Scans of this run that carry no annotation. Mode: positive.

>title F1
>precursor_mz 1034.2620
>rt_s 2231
#m/z;相対強度
173.0598;12
175.1332;16
184.9510;27
186.9472;10
239.2368;11
285.0076;24
299.0616;33
313.2733;100
314.2769;20
355.0697;46
356.0700;17
363.2484;13
373.2527;70
376.2815;12
391.2631;18
393.2574;12
573.4689;29
592.4388;12
END

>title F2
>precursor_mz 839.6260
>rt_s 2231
#m/z;相対強度
117.0913;27
125.0000;13
133.0860;20
175.1329;17
285.0092;12
299.0613;22
313.2728;22
323.0862;17
355.0697;16
367.1124;23
383.2765;10
401.2870;21
411.1386;26
427.3027;24
445.3134;35
489.3396;100
490.3426;11
551.2955;25
END

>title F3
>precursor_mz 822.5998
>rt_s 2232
#m/z;相対強度
115.0757;36
117.0913;35
125.0000;14
133.0860;36
175.1329;17
231.1427;43
285.0092;32
299.0614;56
300.0623;16
307.1089;30
313.2732;33
350.2574;49
350.7595;21
355.0695;36
363.1721;100
364.1751;22
387.2423;17
419.2346;24
END

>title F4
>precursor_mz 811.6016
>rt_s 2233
#m/z;相対強度
171.1379;80
175.1329;57
199.1692;31
227.2004;100
228.2039;15
233.1746;31
299.0612;16
313.2733;12
355.0692;12
447.2921;10
505.3336;12
563.3779;12
621.4172;13
679.4592;12
737.5027;12
792.6548;20
793.6595;11
795.5426;12
END

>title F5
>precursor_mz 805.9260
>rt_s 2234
#m/z;相対強度
175.1329;94
227.2004;23
233.1745;46
251.0456;16
285.0095;20
291.2166;12
299.0616;49
300.0623;12
307.1091;49
307.2624;11
308.1119;11
313.2733;44
314.2773;10
329.1778;14
355.0691;28
362.1389;10
363.1719;100
364.1753;25
END

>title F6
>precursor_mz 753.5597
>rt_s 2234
#m/z;相対強度
157.1223;41
175.1329;100
233.1744;55
285.0095;29
299.0609;74
309.2785;77
313.2732;93
323.0877;32
355.0699;32
357.2609;25
367.1121;32
401.2873;49
425.1381;41
445.3138;78
516.2852;63
517.2847;49
519.2823;42
621.4166;22
END

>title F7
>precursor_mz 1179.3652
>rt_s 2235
#m/z;相対強度
173.0598;23
175.1330;100
228.9792;20
233.1747;45
285.0097;34
299.0610;54
313.2734;75
350.2586;26
350.7591;26
355.0672;55
356.0705;25
381.1138;23
444.2546;42
445.2563;29
457.2620;42
458.2654;26
517.2819;25
521.2699;23
END

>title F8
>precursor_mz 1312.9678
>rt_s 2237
#m/z;相対強度
92.0374;6
95.0497;6
95.0862;9
97.0655;8
99.0810;14
105.0338;30
109.1013;7
113.0600;100
115.0756;25
117.0914;27
121.1012;6
133.0862;21
167.0699;6
173.0600;10
285.0102;6
313.2738;10
329.1756;6
355.0698;7
END

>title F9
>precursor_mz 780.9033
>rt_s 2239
#m/z;相対強度
175.1328;100
176.1364;11
211.9697;26
233.1743;41
285.0089;21
299.0612;41
300.0617;12
313.2732;28
355.0693;30
356.0714;10
359.0283;9
389.2498;10
447.2930;12
505.3341;11
563.3774;14
621.4185;18
679.4576;15
737.5020;16
END

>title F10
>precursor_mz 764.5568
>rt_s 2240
#m/z;相対強度
109.1016;14
113.0601;35
115.0757;88
117.0913;100
133.0861;50
157.1223;21
175.1330;33
227.2004;14
285.0093;34
299.0616;63
300.0623;16
307.2630;16
313.2732;41
355.0696;39
405.2144;22
484.4726;28
704.6031;19
748.6293;79
END

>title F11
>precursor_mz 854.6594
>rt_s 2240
#m/z;相対強度
123.1171;8
171.1380;13
227.2005;15
239.2368;20
241.0215;16
299.0617;8
310.1588;12
313.2734;100
314.2767;23
328.1805;9
329.1773;23
387.2037;16
402.2163;27
403.2157;17
405.2144;42
406.2175;9
407.2101;18
461.2404;15
END

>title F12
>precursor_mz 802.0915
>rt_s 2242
#m/z;相対強度
113.0601;17
115.0758;90
117.0914;100
133.0861;26
157.1224;27
175.1330;45
227.2005;21
233.1745;12
285.0093;14
299.0616;32
313.2736;23
355.0699;17
447.2929;13
471.3274;13
621.4189;12
679.4592;13
737.5021;14
795.5437;13
END

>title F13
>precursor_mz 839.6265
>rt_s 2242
#m/z;相対強度
117.0913;53
133.0861;34
157.1223;18
175.1330;35
285.0095;24
299.0615;43
313.2732;44
323.0863;36
355.0698;30
357.2612;20
367.1125;48
373.2548;19
383.2765;26
401.2873;44
411.3620;21
445.3134;100
489.3397;52
507.2692;22
END

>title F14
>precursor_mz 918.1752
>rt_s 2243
#m/z;相対強度
133.0861;20
171.1379;18
175.1331;12
227.2004;25
239.2367;23
256.2630;11
285.0094;17
299.0608;40
300.0618;13
313.2735;100
314.2768;18
355.0697;18
416.2222;27
434.2330;14
516.2853;75
517.2844;52
518.2875;11
519.2837;15
END

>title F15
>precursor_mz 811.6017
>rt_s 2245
#m/z;相対強度
171.1378;77
172.1413;10
175.1328;41
199.1691;7
227.2003;100
228.2037;16
233.1745;22
291.2155;5
299.0611;7
313.2730;6
447.2944;9
505.3339;7
563.3748;9
621.4183;8
679.4579;8
737.5031;11
792.6586;6
795.5452;8
END

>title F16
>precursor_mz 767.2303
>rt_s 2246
#m/z;相対強度
171.1378;75
172.1412;9
175.1328;16
199.1691;16
227.2003;100
228.2037;16
233.1744;8
285.0087;5
299.0613;10
309.2783;4
313.2730;5
355.0694;6
484.4718;5
485.3441;5
704.6030;4
748.6299;16
749.6322;9
END

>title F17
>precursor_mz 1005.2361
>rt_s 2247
#m/z;相対強度
171.1379;7
173.0599;7
175.1332;10
195.0836;17
227.2002;11
239.2369;6
285.0094;20
299.0611;17
307.2632;12
313.2736;35
314.2764;9
355.0701;28
356.0700;12
358.1942;6
416.1461;10
429.2330;100
430.2367;41
431.2321;12
END

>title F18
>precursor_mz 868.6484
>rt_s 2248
#m/z;相対強度
133.0861;56
149.0234;20
157.1224;41
175.1329;74
233.1743;25
285.0095;51
299.0616;100
300.0623;22
307.2630;23
313.2736;66
355.0697;58
356.0700;22
359.0278;20
563.3767;24
621.4185;24
679.4595;26
737.5004;24
795.5452;20
END

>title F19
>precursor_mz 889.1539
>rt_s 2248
#m/z;相対強度
133.0859;67
157.1221;30
175.1327;44
227.2003;26
251.1583;40
285.0093;61
299.0611;100
300.0624;33
301.0592;21
307.2629;26
313.2732;84
323.0860;19
329.1783;23
355.0686;69
356.0688;20
359.0273;31
445.3117;22
446.3184;21
END

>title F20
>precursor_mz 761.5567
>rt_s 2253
#m/z;相対強度
157.1222;23
175.1329;60
227.2004;70
233.1745;27
285.0094;40
299.0613;67
300.0618;22
307.2625;20
310.1688;20
313.2734;100
314.2766;21
328.1801;76
329.1785;42
346.1907;31
347.1896;21
355.0696;50
405.2137;28
737.5022;18
END

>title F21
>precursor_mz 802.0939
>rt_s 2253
#m/z;相対強度
115.0756;85
117.0913;100
133.0859;22
157.1222;23
175.1328;43
227.2000;10
233.1744;11
283.2627;9
285.0093;9
299.0612;19
313.2727;13
355.0690;14
447.2911;10
471.3281;13
621.4174;12
679.4620;11
737.5029;11
795.5397;9
END

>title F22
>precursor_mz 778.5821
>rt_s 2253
#m/z;相対強度
175.1328;100
211.9695;14
233.1743;54
285.0092;46
291.2164;13
299.0613;56
300.0616;14
307.2626;18
313.2732;45
355.0694;62
356.0697;19
359.0277;21
447.2888;15
505.3344;19
563.3759;18
621.4176;18
679.4576;22
737.4998;21
END

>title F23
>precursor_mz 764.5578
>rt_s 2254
#m/z;相対強度
109.1015;14
113.0600;35
115.0756;89
117.0912;100
133.0860;51
157.1223;23
175.1330;29
227.2002;13
285.0091;36
299.0613;49
300.0625;14
307.2629;16
313.2732;49
355.0695;35
405.2142;24
485.3456;13
704.6020;14
748.6285;54
END

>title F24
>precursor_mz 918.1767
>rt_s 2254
#m/z;相対強度
133.0860;18
175.1329;11
227.2004;14
239.2367;22
256.2633;27
281.0168;12
285.0091;12
299.0266;14
299.0617;24
313.2733;100
314.2766;21
355.0694;17
416.2220;25
434.2328;14
516.2855;79
517.2841;57
518.2863;13
519.2824;31
END

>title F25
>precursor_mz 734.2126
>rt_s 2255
#m/z;相対強度
157.1224;38
175.1329;90
184.0734;23
233.1746;44
285.0094;44
299.0615;100
300.0622;31
301.0591;16
307.2627;28
313.2731;28
355.0696;52
356.0706;18
447.2930;14
455.3987;29
505.3348;14
563.3760;15
621.4170;17
679.4594;17
END

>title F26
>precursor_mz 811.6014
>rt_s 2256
#m/z;相対強度
171.1379;75
172.1413;10
175.1328;71
227.2003;100
228.2036;18
233.1745;39
285.0099;8
291.2172;9
299.0610;14
355.0681;11
389.2505;9
447.2916;9
505.3344;8
563.3746;9
621.4203;10
679.4611;9
737.5005;10
795.5426;12
END

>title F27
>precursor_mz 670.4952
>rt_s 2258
#m/z;相対強度
149.0234;55
157.1223;8
175.1330;18
179.1066;8
227.2005;100
233.1743;8
283.2628;49
284.2662;10
285.0094;17
299.0614;30
300.0625;9
307.2633;6
313.2734;18
355.0693;15
356.0704;7
359.0282;10
371.2645;15
429.2328;13
END

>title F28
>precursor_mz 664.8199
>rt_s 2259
#m/z;相対強度
175.1329;19
239.2367;22
240.2402;12
285.0092;18
299.0615;22
309.2786;48
313.2730;100
314.2766;74
315.2797;17
328.1800;11
329.1778;13
354.2088;30
355.0689;15
357.2609;15
359.0278;19
402.2168;14
405.2144;18
592.4390;16
END

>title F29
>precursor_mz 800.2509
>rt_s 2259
#m/z;相対強度
175.1329;100
233.1745;43
283.2624;17
285.0091;25
299.0610;27
313.2737;24
355.0694;38
453.3830;23
469.1650;14
471.3280;48
471.3950;35
505.3331;16
563.3763;17
621.4190;20
679.4595;19
737.5002;20
795.5447;22
798.5182;24
END

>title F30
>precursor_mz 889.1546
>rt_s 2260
#m/z;相対強度
133.0861;86
157.1224;30
173.0596;21
175.1329;59
227.2005;21
251.1583;41
285.0092;79
299.0613;87
300.0639;21
301.0588;21
307.2625;38
313.2733;100
314.2757;23
329.1772;24
355.0695;99
356.0698;48
357.0674;26
359.0285;44
END

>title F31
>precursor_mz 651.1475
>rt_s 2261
#m/z;相対強度
157.1224;4
175.1331;10
199.1693;46
200.1726;5
233.1740;4
239.2369;4
256.2633;4
283.2626;5
285.0092;5
299.0616;11
307.2630;5
309.2786;100
310.2819;20
313.2733;18
314.2766;5
320.2555;4
355.0697;6
END

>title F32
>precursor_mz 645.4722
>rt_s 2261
#m/z;相対強度
149.0235;9
157.1223;10
175.1330;27
233.1741;11
239.2369;10
257.2474;9
259.0629;5
261.2212;14
285.0093;11
299.0616;19
300.0619;5
307.2629;6
313.2734;100
314.2769;28
355.0698;11
621.4177;6
643.4432;6
645.4670;13
END

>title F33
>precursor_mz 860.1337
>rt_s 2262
#m/z;相対強度
130.1591;41
133.0861;65
157.1222;29
175.1329;47
285.0095;49
299.0614;43
307.2632;21
313.2733;100
314.2768;29
329.1768;25
343.1566;21
355.0697;62
359.0284;22
447.1128;24
679.4600;22
737.5028;24
795.5399;22
853.5857;22
END

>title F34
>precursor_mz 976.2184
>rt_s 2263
#m/z;相対強度
175.1328;27
228.9791;16
285.0093;31
299.0616;77
300.0620;27
301.0591;19
313.2736;68
314.2766;19
355.0699;36
363.9409;17
403.2506;35
444.2531;55
457.2603;48
470.2667;22
482.3364;34
482.8386;18
485.3451;26
517.2822;100
END

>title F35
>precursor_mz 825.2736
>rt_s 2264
#m/z;相対強度
175.1328;100
176.1361;12
233.1743;54
285.0085;15
291.2160;11
299.0609;21
307.1083;15
307.2634;10
313.2733;16
355.0694;22
356.0681;11
363.1718;50
364.1748;34
365.1799;8
419.2332;14
420.2378;11
441.2166;9
497.2783;54
END

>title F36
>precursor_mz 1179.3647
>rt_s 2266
#m/z;相対強度
173.0595;31
175.1329;47
228.9793;39
285.0092;36
299.0612;100
300.0624;35
313.2737;100
350.2579;36
350.7589;36
355.0677;54
403.2503;38
444.2531;85
445.2567;51
457.2610;84
458.2635;47
470.2690;38
517.2829;37
521.2714;31
END

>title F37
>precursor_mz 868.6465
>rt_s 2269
#m/z;相対強度
133.0860;47
149.0232;17
157.1223;49
175.1328;100
227.2003;16
233.1740;32
239.2366;18
283.2626;17
285.0091;52
299.0610;46
300.0627;15
307.2615;19
313.2733;77
314.2768;20
355.0691;65
356.0698;27
359.0291;21
795.5428;14
END

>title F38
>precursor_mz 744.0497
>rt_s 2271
#m/z;相対強度
113.0600;17
115.0756;51
117.0912;63
133.0860;39
171.1378;91
172.1413;47
175.1329;21
199.1692;18
227.2004;100
228.2037;60
229.2063;21
251.1584;49
285.0092;20
299.0613;31
322.1221;18
343.1560;22
355.0696;17
413.2658;51
END

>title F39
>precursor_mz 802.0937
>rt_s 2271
#m/z;相対強度
113.0601;20
115.0757;95
117.0913;100
133.0860;37
157.1224;24
175.1329;44
227.2006;20
233.1743;15
285.0092;21
299.0607;32
310.1586;12
313.2733;49
329.1768;14
355.0692;22
453.3842;15
471.3282;38
471.3950;21
472.3318;12
END

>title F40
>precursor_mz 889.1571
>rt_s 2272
#m/z;相対強度
133.0859;54
157.1223;19
175.1329;44
251.1586;44
285.0099;57
299.0614;50
307.2634;21
310.1572;21
313.2735;100
314.2766;28
323.1306;19
329.1751;25
343.1570;35
355.0704;67
356.0697;30
359.0287;40
416.2963;27
517.2814;19
END

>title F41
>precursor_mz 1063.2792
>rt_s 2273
#m/z;相対強度
157.1224;17
175.1331;31
239.2368;21
281.0198;21
285.0092;58
286.0099;22
299.0269;32
299.0616;27
313.2732;100
314.2770;29
337.9242;25
355.0696;85
356.0708;34
363.9402;63
517.2835;33
519.2825;51
520.2862;20
521.2802;21
END

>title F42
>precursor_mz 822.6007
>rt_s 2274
#m/z;相対強度
115.0758;35
117.0913;35
133.0861;10
157.1224;9
175.1330;16
231.1429;19
251.0466;7
285.0094;9
299.0619;15
307.1090;26
313.2734;18
350.2578;18
350.7593;9
355.0699;11
363.1719;100
364.1751;23
419.2346;23
517.2842;9
END

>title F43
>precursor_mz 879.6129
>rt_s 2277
#m/z;相対強度
133.0860;20
266.0886;28
275.0938;13
285.0093;19
299.0612;15
313.2734;35
355.0695;25
385.2031;35
385.7050;17
419.1176;100
420.1209;22
445.1336;12
457.1331;25
475.1441;50
476.1467;14
639.3369;27
640.3402;11
665.3522;11
END

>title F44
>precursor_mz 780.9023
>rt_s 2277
#m/z;相対強度
171.1380;31
175.1330;100
211.9697;41
227.2006;34
233.1744;43
285.0093;50
299.0614;66
300.0617;19
307.2629;29
313.2736;91
314.2764;21
353.2661;24
355.0696;82
356.0701;24
357.0688;17
359.0278;36
589.2098;18
679.4588;18
END

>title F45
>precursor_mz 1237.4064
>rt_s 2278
#m/z;相対強度
173.0595;16
175.1331;58
233.1740;30
239.2368;13
285.0096;34
299.0602;29
310.1554;22
313.2738;100
314.2760;19
329.1765;25
354.2081;66
355.0697;65
356.0694;21
363.9397;16
516.2855;18
517.2825;15
592.4387;98
593.4422;41
END

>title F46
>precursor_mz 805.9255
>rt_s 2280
#m/z;相対強度
175.1329;21
227.2003;9
233.1746;11
251.0464;13
285.0095;9
299.0616;9
307.1091;45
307.2627;5
308.1118;8
310.1596;4
313.2734;19
314.2765;5
329.1773;5
355.0693;11
363.1716;100
364.1750;25
405.2144;4
419.2343;9
END

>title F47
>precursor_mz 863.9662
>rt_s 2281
#m/z;相対強度
227.2004;16
233.1744;41
251.1600;17
264.0651;22
281.0506;15
285.0092;64
299.0611;100
300.0621;28
307.2633;25
313.2734;92
314.2761;22
355.0696;96
356.0693;33
357.0664;16
359.0288;28
362.1392;30
363.2327;27
517.2828;18
END

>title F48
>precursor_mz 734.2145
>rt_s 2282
#m/z;相対強度
157.1223;32
175.1330;79
177.1123;16
184.0734;41
233.1743;39
264.0641;15
285.0092;55
299.0614;100
300.0621;30
307.2625;51
313.2734;47
355.0696;66
356.0704;19
357.0682;14
359.0273;22
455.3991;32
505.3367;14
679.4602;16
END

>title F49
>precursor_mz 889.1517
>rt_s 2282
#m/z;相対強度
130.1593;22
133.0861;76
157.1224;37
175.1331;68
227.2006;25
251.1588;74
285.0096;83
286.0099;22
299.0609;77
307.2646;28
313.2736;91
329.1766;24
355.0698;100
356.0702;41
357.0680;24
359.0280;52
416.2982;45
416.7979;26
END

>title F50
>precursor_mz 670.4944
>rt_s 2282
#m/z;相対強度
149.0235;65
157.1224;8
175.1330;20
227.2005;100
233.1742;9
283.2629;30
285.0095;18
287.0938;7
299.0616;26
300.0620;8
313.2735;19
322.1226;8
323.1291;10
343.1570;8
355.0699;15
359.0278;10
360.0289;6
371.2650;14
END

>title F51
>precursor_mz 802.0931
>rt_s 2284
#m/z;相対強度
113.0602;23
115.0758;90
116.1437;13
117.0913;100
133.0861;40
149.0233;12
157.1224;23
175.1330;46
227.2005;19
233.1745;12
285.0096;22
299.0613;35
313.2735;44
328.1798;12
329.1771;16
355.0698;30
359.0290;12
471.3286;12
END

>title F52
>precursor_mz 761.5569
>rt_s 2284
#m/z;相対強度
175.1331;32
227.2005;51
285.0091;28
299.0612;39
307.2627;27
313.2733;100
314.2769;23
323.1296;36
324.1363;21
328.1804;58
329.1773;70
339.1241;34
341.1399;20
343.1561;27
346.1909;22
347.1888;24
355.0698;38
405.2142;29
END

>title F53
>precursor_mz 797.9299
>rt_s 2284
#m/z;相対強度
175.1329;100
227.2006;27
233.1742;52
285.0092;53
299.0612;69
307.2631;26
313.2733;40
323.0869;32
350.2583;26
355.0695;59
356.0700;21
359.0284;22
401.2872;42
469.1655;42
621.4193;21
679.4628;26
737.4982;22
795.5447;39
END

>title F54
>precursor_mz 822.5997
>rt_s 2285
#m/z;相対強度
115.0757;23
117.0913;21
133.0861;11
175.1330;10
231.1429;26
251.0464;9
285.0093;10
299.0611;17
307.1090;27
313.2055;7
313.2732;16
350.2576;32
350.7592;15
355.0695;13
363.1718;100
364.1750;22
387.2417;12
419.2345;22
END

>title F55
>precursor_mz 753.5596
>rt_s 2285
#m/z;相対強度
171.1380;23
175.1331;44
227.2006;28
233.1742;23
239.2366;23
281.0171;24
299.0263;30
299.0614;32
313.2734;100
314.2765;23
355.0694;32
357.2610;52
401.2874;40
425.1383;28
516.2855;93
517.2841;84
518.2864;23
519.2833;62
END

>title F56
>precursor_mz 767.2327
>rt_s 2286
#m/z;相対強度
171.1379;77
172.1412;8
175.1329;13
199.1692;6
227.2004;100
228.2037;16
233.1741;6
285.0092;9
299.0614;12
307.2628;6
313.2736;8
355.0696;13
356.0704;4
359.0276;4
485.3463;5
704.6039;3
748.6292;10
749.6326;6
END

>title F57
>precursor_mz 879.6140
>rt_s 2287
#m/z;相対強度
133.0861;11
239.2368;10
266.0887;28
275.0938;14
285.0094;13
299.0615;11
313.2734;26
355.0696;17
385.2036;34
385.7050;16
417.1223;11
419.1176;100
420.1207;21
445.1336;12
457.1332;25
475.1442;46
476.1470;13
639.3365;12
END

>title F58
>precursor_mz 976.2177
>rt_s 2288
#m/z;相対強度
157.1224;18
175.1332;30
285.0088;24
299.0616;54
300.0619;24
307.2625;21
313.2735;100
314.2773;22
329.1778;26
355.0697;27
359.0283;21
363.9408;31
371.2646;32
444.2545;20
457.2601;19
482.3355;24
517.2823;47
696.3770;22
END

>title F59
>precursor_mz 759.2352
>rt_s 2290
#m/z;相対強度
175.1330;38
227.2005;71
233.1741;23
285.0094;23
299.0614;44
307.2628;26
310.1649;23
313.2736;100
322.1216;25
323.1295;24
328.1803;82
329.1775;69
339.1246;46
343.1564;27
346.1907;33
355.0703;25
363.1723;39
427.3575;29
END

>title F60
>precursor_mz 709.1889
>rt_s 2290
#m/z;相対強度
149.0234;47
175.1330;42
227.2006;26
233.1741;19
279.0602;28
285.0094;26
295.2240;21
299.0613;39
307.2631;23
313.2738;57
354.2088;53
355.0697;24
357.2609;100
358.2638;21
376.2812;19
377.2845;18
427.3572;38
592.4389;85
END

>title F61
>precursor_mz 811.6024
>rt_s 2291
#m/z;相対強度
171.1378;53
175.1330;73
227.2004;73
233.1740;36
285.0096;22
299.0613;38
310.1589;26
313.2733;100
329.1768;22
355.0703;29
371.2647;19
447.1124;48
473.1281;36
621.4185;21
679.4602;19
737.5036;25
792.6560;35
795.5434;19
END

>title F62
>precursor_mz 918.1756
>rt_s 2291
#m/z;相対強度
133.0861;26
171.1380;49
175.1331;15
227.2005;64
228.2039;14
239.2369;23
285.0095;22
299.0610;15
313.2735;100
314.2772;20
353.2659;19
355.0697;29
398.2116;16
416.2225;41
417.2234;12
434.2326;23
516.2861;37
517.2849;26
END

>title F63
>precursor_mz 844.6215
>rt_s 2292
#m/z;相対強度
175.1329;19
223.0487;6
231.1427;42
233.1745;10
247.2421;5
265.2523;4
282.2787;10
313.2047;9
313.2730;15
350.2574;100
350.7590;40
351.2604;9
355.0693;4
387.2413;17
403.2515;6
444.2529;15
457.2606;13
470.2687;6
END

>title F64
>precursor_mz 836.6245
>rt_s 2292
#m/z;相対強度
175.1330;100
223.1538;20
233.1745;59
285.0092;24
291.2160;15
299.0612;19
307.2631;18
313.2732;57
355.0694;41
371.2646;48
372.2660;15
373.2542;25
505.3343;17
563.3773;14
621.4183;18
679.4602;18
737.4998;19
795.5425;24
END

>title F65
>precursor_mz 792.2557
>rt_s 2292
#m/z;相対強度
169.0260;17
175.1329;100
227.2005;20
233.1745;45
285.0092;32
299.0614;73
300.0620;19
307.2631;28
313.2731;78
314.2764;25
329.1765;19
339.1248;16
355.0695;38
356.0694;15
359.0279;16
363.9398;21
737.4975;15
790.5392;17
END

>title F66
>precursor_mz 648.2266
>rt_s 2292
#m/z;相対強度
227.2006;27
233.1747;100
234.1780;16
239.2365;17
285.0092;25
291.2155;26
299.0609;43
307.2641;28
309.2772;32
313.2729;75
314.2769;16
320.2566;38
355.0687;36
362.1379;15
367.2679;15
505.3338;17
563.3762;15
621.4159;18
END

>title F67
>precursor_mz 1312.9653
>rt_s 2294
#m/z;相対強度
93.0704;6
95.0860;15
97.0653;16
99.0809;23
105.0340;28
109.1017;11
113.0601;100
115.0757;40
117.0913;54
121.1014;6
123.1172;7
133.0860;21
173.0593;10
175.1330;6
313.2732;19
329.1782;8
653.3474;14
1310.4203;10
END

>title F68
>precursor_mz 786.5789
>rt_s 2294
#m/z;相対強度
171.1380;76
172.1412;12
175.1329;16
199.1692;7
227.2005;100
228.2039;23
233.1741;7
285.0096;7
299.0614;7
307.2629;5
309.2785;20
310.1588;5
310.2818;6
313.2734;30
329.1762;7
355.0697;8
455.3994;30
456.4023;13
END

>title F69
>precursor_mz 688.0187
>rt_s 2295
#m/z;相対強度
95.0861;40
97.1016;13
109.1015;27
117.0914;9
123.1170;12
149.0234;9
238.0243;13
239.2369;18
310.1587;26
311.1639;11
313.2733;100
314.2770;20
328.1804;14
329.1772;32
347.1875;14
402.2163;43
403.2160;24
405.2141;32
END

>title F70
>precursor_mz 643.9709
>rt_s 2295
#m/z;相対強度
233.1743;12
239.2361;5
255.2322;3
257.2477;7
259.0620;4
261.2209;14
282.2789;3
285.0092;3
291.2166;3
299.0616;4
307.2622;3
313.2735;100
314.2769;26
355.0701;4
621.4193;3
END

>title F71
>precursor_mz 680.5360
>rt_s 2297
#m/z;相対強度
95.0861;28
96.0894;4
97.1017;10
109.1016;19
111.1172;4
123.1170;11
137.1325;6
171.1379;18
227.2004;20
228.2039;3
231.1427;4
239.2368;35
240.2401;11
257.2473;10
313.2734;100
314.2766;38
315.2795;6
353.2658;34
END

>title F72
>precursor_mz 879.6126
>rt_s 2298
#m/z;相対強度
239.2369;8
266.0886;27
275.0936;14
310.9508;10
313.2734;15
385.2033;32
385.7049;16
401.1061;7
417.1229;12
419.1175;100
420.1204;23
445.1333;11
457.1329;23
458.1361;7
475.1439;47
476.1466;12
493.1546;9
639.3364;9
END

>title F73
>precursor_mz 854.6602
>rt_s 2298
#m/z;相対強度
239.2367;20
241.0215;13
310.1588;18
311.1643;8
313.2733;100
314.2766;22
328.1807;8
329.1772;22
347.1880;10
385.2037;7
387.2034;17
389.1996;8
402.2162;23
403.2152;21
405.2142;47
406.2173;11
407.2098;20
461.2406;16
END

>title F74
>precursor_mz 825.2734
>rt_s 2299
#m/z;相対強度
175.1329;100
227.2003;17
233.1745;52
239.2372;14
283.2630;41
285.0092;30
291.2169;14
299.0616;37
300.0625;11
307.2631;24
313.2732;70
314.2766;19
343.1563;11
355.0699;41
356.0694;13
359.0274;21
363.1734;10
497.2780;14
END

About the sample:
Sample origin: Theonella swinhoei
Instrument: Q Exactive
Study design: Extracts of whole Theonella swinhoei (yellow chemotype) sponge were compared with two Entotheonella-enriched cell fractions obtained by differential centrifugation. The aim is to link the sponge's polyketides and modified peptides to the Entotheonella symbiont.
Strain: yellow chemotype
Data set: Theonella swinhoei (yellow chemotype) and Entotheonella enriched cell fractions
